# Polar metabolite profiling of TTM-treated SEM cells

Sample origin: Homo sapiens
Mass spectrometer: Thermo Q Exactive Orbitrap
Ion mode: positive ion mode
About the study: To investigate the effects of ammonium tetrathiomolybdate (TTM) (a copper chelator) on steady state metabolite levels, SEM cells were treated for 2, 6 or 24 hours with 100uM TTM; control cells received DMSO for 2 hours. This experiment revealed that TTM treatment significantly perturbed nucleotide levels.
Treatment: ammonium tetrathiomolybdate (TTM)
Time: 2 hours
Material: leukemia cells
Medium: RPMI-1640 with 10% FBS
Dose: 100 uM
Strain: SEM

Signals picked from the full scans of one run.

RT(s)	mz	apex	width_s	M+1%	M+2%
540	231.062	2.2e5	17	-	-
540	108.012	2.2e5	16	-	-
540	358.165	2.2e5	14	-	-
540	458.102	1.7e5	13	-	-
540	497.163	1.3e5	14	-	-
541	183.041	5.3e5	12	-	-
541	110.027	4.0e5	13	-	-
541	153.030	3.6e5	13	-	-
541	344.076	3.4e5	10	-	-
541	167.049	2.8e5	15	-	-
541	142.134	2.3e5	67	-	-
541	293.146	2.1e5	10	-	-
541	166.098	1.6e5	40	-	-
541	156.150	1.4e5	30	-	-
541	210.101	1.4e5	21	-	-
541	317.088	1.2e5	10	-	-
541	295.114	1.2e5	16	-	-
541	152.032	1.1e5	10	-	-
543	148.004	4.4e5	18	-	-
543	370.135	3.8e5	43	-	-
543	366.059	3.0e5	12	-	-
543	151.048	2.4e5	15	-	-
543	127.021	1.8e5	8	-	-
543	230.114	1.7e5	13	-	-
543	583.117	1.6e5	7	-	-
543	398.167	1.5e5	29	-	-
543	303.091	1.5e5	16	-	-
543	116.144	1.4e5	29	-	-
543	155.107	1.4e5	29	-	-
543	128.144	1.2e5	30	-	-
543	499.178	1.2e5	8	-	-
544	100.112	7.1e5	196	-	-
544	315.072	6.2e5	37	-	-
544	522.123	2.8e5	8	-	-
544	251.037	2.0e5	12	-	-
544	248.036	1.9e5	31	-	-
544	301.115	1.5e5	10	-	-
544	73.076	1.4e5	56	-	-
544	468.137	9.5e4	9	-	-
545	130.045	9.9e5	14	-	-
545	131.047	3.9e5	16	-	-
545	155.088	1.8e5	28	-	-
545	480.084	1.3e5	9	-	-
546	148.083	3.6e5	8	-	-
546	138.092	2.7e5	611	-	-
546	169.986	2.0e5	22	-	-
546	225.055	1.9e5	21	-	-
546	143.049	1.5e5	7	-	-
546	256.176	1.2e5	22	-	-
546	120.045	1.1e5	10	-	-
546	420.320	9.9e4	10	-	-
547	147.088	1.7e5	16	-	-
547	286.250	1.2e5	15	-	-
547	190.050	1.1e5	23	-	-
548	197.093	1.1e5	8	-	-
549	238.072	1.7e5	21	-	-
549	176.140	1.3e5	10	-	-
549	214.228	1.1e5	10	-	-
549	109.102	1.1e5	13	-	-
549	171.049	9.7e4	7	-	-
551	185.165	1.2e5	12	-	-
551	269.100	1.1e5	15	-	-
552	116.035	8.7e5	13	-	-
552	316.103	6.4e5	25	-	-
552	473.121	5.3e5	13	-	-
552	155.043	4.7e5	21	-	-
552	361.184	3.7e5	17	-	-
552	393.104	3.5e5	29	-	-
552	74.024	1.9e5	12	-	-
552	140.071	1.6e5	21	-	-
552	226.083	1.5e5	20	-	-
552	354.104	1.5e5	22	-	-
552	432.115	1.4e5	8	-	-
552	311.088	1.3e5	5	-	-
552	181.061	1.2e5	13	-	-
552	236.113	1.1e5	8	-	-
552	225.088	1.1e5	10	-	-
552	129.103	9.5e4	9	-	-
553	245.077	5.0e5	29	-	-
553	347.059	2.8e5	20	-	-
553	158.045	1.3e5	16	-	-
553	198.150	1.2e5	10	-	-
553	513.158	1.2e5	10	-	-
554	186.197	3.7e5	236	-	-
555	247.045	2.6e5	14	-	-
555	299.124	2.6e5	16	-	-
555	285.070	1.9e5	17	-	-
555	277.056	1.3e5	21	-	-
555	328.104	1.1e5	13	-	-
555	207.125	9.8e4	10	-	-
556	265.115	1.9e5	13	-	-
556	322.078	1.3e5	12	-	-
558	433.097	3.2e5	22	-	-
558	182.045	2.6e5	43	-	-
558	256.093	2.0e5	22	-	-
558	395.996	1.9e5	161	-	-
558	287.097	1.5e5	12	-	-
558	402.104	1.4e5	29	-	-
558	426.162	1.3e5	13	-	-
558	339.072	1.3e5	7	-	-
558	209.085	1.2e5	15	-	-
559	87.044	2.6e5	20	-	-
559	313.144	1.6e5	44	-	-
559	486.147	1.3e5	7	-	-
559	456.136	1.3e5	17	-	-
560	287.077	1.2e5	8	-	-
560	244.191	1.0e5	7	-	-
561	537.043	3.7e5	30	-	-
561	327.071	3.6e5	27	-	-
561	213.049	1.7e5	8	-	-
561	109.102	1.3e5	12	-	-
561	120.045	1.2e5	24	-	-
561	96.081	1.1e5	7	-	-
562	191.067	5.8e5	14	-	-
562	266.124	2.0e5	42	-	-
562	236.124	1.9e5	9	-	-
562	448.365	1.7e5	42	-	-
562	419.060	1.5e5	20	-	-
562	299.077	1.4e5	14	-	-
562	361.076	1.4e5	15	-	-
562	386.109	1.4e5	13	-	-
562	357.082	1.3e5	10	-	-
562	337.136	1.1e5	8	-	-
563	249.119	3.1e5	15	-	-
563	312.081	2.5e5	10	-	-
563	145.061	2.3e5	14	-	-
563	101.060	2.0e5	22	-	-
563	347.109	2.0e5	30	-	-
563	425.045	1.9e5	10	-	-
563	403.136	1.7e5	14	-	-
563	341.099	1.7e5	12	-	-
563	103.131	1.5e5	25	-	-
563	227.114	1.5e5	9	-	-
563	414.125	1.2e5	20	-	-
564	246.109	3.9e5	13	-	-
564	210.097	2.7e5	14	-	-
564	184.108	2.1e5	30	-	-
564	100.076	1.9e5	29	-	-
564	333.177	1.3e5	6	-	-
564	333.130	1.3e5	6	-	-
564	406.135	1.1e5	7	-	-
566	215.065	5.3e5	12	-	-
566	403.086	5.1e5	28	-	-
566	212.056	5.0e5	10	-	-
566	330.130	4.9e5	21	-	-
566	162.069	2.0e5	8	-	-
566	294.055	1.8e5	88	-	-
566	296.132	1.6e5	13	-	-
566	472.131	1.6e5	10	-	-
566	244.166	1.4e5	8	-	-
566	370.146	1.3e5	5	-	-
566	228.098	1.3e5	14	-	-
567	274.056	7.6e5	17	-	-
567	328.067	5.8e5	15	-	-
567	193.082	5.3e5	13	-	-
567	338.120	3.8e5	14	-	-
567	145.170	3.0e5	173	-	-
567	376.125	3.0e5	30	-	-
567	384.115	2.5e5	14	-	-
567	332.109	2.4e5	27	-	-
567	500.162	2.4e5	6	-	-
567	340.136	2.2e5	8	-	-
567	359.109	1.9e5	132	-	-
567	369.094	1.8e5	8	-	-
567	80.050	1.5e5	9	-	-
567	482.406	1.4e5	15	-	-
568	375.092	6.0e5	33	-	-
568	148.051	5.1e5	9	-	-
568	391.175	2.8e5	17	-	-
568	127.039	2.2e5	25	-	-
568	201.059	2.2e5	16	-	-
568	234.051	2.1e5	10	-	-
568	361.125	2.1e5	50	-	-
568	356.119	1.9e5	21	-	-
568	313.104	1.6e5	29	-	-
568	267.098	1.6e5	13	-	-
568	269.100	1.5e5	15	-	-
568	248.113	1.5e5	31	-	-
568	269.077	1.3e5	12	-	-
569	380.120	6.0e5	115	-	-
569	332.098	5.6e5	45	-	-
569	528.158	5.4e5	13	-	-
569	110.072	4.4e5	31	-	-
569	130.054	4.0e5	14	-	-
569	226.038	3.7e5	14	-	-
569	405.102	3.3e5	37	-	-
569	192.025	3.1e5	14	-	-
569	558.168	2.9e5	12	-	-
569	452.141	1.8e5	25	-	-
569	158.082	1.7e5	5	-	-
569	132.102	1.7e5	59	-	-
569	153.071	1.6e5	9	-	-
569	107.066	1.6e5	6	-	-
569	243.062	1.5e5	15	-	-
569	348.130	1.4e5	10	-	-
569	97.029	1.3e5	8	-	-
569	281.107	1.2e5	24	-	-
570	96.045	8.8e5	16	-	-
570	136.064	8.7e5	10	-	-
570	131.034	7.0e5	11	-	-
